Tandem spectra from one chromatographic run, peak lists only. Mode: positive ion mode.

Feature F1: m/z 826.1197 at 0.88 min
VERY STRONG [>50%]: 622.0300
STRONG [20-50%]: 188.0694
MEDIUM [5-20%]: 205.0961 / 623.0331
WEAK [<5%]: 146.0616 / 189.0703 / 203.0527 / 203.1376 / 540.0240 / 624.0374 / 644.0060

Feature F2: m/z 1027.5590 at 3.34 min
VERY STRONG [>50%]: 1027.5599
MEDIUM [5-20%]: 169.0979 / 284.1571 / 337.1859 / 408.2274 / 452.2518 / 505.2683 / 576.3128 / 620.3401 / 621.3470 / 744.4012 / 745.4113 / 788.4254
WEAK [<5%]: 789.4215

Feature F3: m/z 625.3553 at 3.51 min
VERY STRONG [>50%]: 622.0286
STRONG [20-50%]: 623.0313
MEDIUM [5-20%]: 477.9883 / 540.0054
WEAK [<5%]: 289.9420 / 331.9510 / 351.9596 / 393.9714 / 413.9765 / 415.9709 / 455.9846 / 475.9922 / 541.0076 / 558.0158

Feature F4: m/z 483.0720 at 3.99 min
VERY STRONG [>50%]: 325.9495 / 347.0548 / 348.0630 / 483.0733
STRONG [20-50%]: 291.0041 / 332.0324 / 349.0490 / 383.0090
MEDIUM [5-20%]: 246.9914 / 304.0343 / 309.0140 / 326.9569 / 426.0150 / 465.0623

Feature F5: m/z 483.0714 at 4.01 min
VERY STRONG [>50%]: 325.9508 / 347.0558 / 348.0628 / 483.0694
STRONG [20-50%]: 291.0072 / 326.9543 / 332.0309 / 349.0502 / 383.0081
MEDIUM [5-20%]: 308.0060 / 309.0165 / 346.0502 / 364.9981 / 426.0134

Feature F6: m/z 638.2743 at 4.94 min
VERY STRONG [>50%]: 177.0320
STRONG [20-50%]: 179.0471 / 285.1833 / 306.0754 / 308.0909
MEDIUM [5-20%]: 130.0491 / 162.0205 / 178.0346 / 231.0424 / 233.0580 / 283.1694 / 288.0649 / 317.1575 / 592.2685

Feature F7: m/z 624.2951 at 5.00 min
VERY STRONG [>50%]: 622.0294
MEDIUM [5-20%]: 540.0068
WEAK [<5%]: 331.9542 / 351.9581 / 393.9708 / 413.9774 / 415.9746 / 455.9866 / 475.9936 / 477.9883 / 541.0098 / 558.0178

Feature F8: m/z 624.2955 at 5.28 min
VERY STRONG [>50%]: 622.0291
MEDIUM [5-20%]: 540.0057
WEAK [<5%]: 331.9529 / 351.9587 / 393.9690 / 413.9779 / 415.9718 / 455.9869 / 475.9930 / 477.9883 / 541.0117 / 558.0155

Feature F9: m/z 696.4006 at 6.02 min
VERY STRONG [>50%]: 696.4006
MEDIUM [5-20%]: 473.3018
WEAK [<5%]: 224.1046 / 661.3759

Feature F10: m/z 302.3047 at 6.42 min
VERY STRONG [>50%]: 302.3054
STRONG [20-50%]: 284.2945
MEDIUM [5-20%]: 106.0872
WEAK [<5%]: 258.2791

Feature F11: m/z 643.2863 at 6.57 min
VERY STRONG [>50%]: 283.0190 / 643.2856
STRONG [20-50%]: 463.2206 / 481.2354
MEDIUM [5-20%]: 176.9911 / 265.0086 / 357.0555 / 361.2774 / 401.2622 / 464.2283 / 625.2727
WEAK [<5%]: 195.0022 / 203.0531 / 402.2686

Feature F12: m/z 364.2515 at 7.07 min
VERY STRONG [>50%]: 305.2952 / 347.3065
STRONG [20-50%]: 306.2975
MEDIUM [5-20%]: 319.3133 / 348.3082
WEAK [<5%]: 110.0831 / 123.0952 / 126.0194 / 307.3013 / 320.3125 / 349.3132

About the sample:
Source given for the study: food metagenome
Acquired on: maXis
Preparation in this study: Ethanol-water (19:1) extraction using FoodOmics protocol; sulfadimethoxine internal standard; C18 reverse-phase UHPLC; Bruker maXis Impact HD, ESI positive, MS and MS/MS.
Material: ground meat
Extract: ethanol-water (19:1)
Method: C18 RP-UHPLC, positive ESI, maXis Impact
Strain: Kroger brand
Study: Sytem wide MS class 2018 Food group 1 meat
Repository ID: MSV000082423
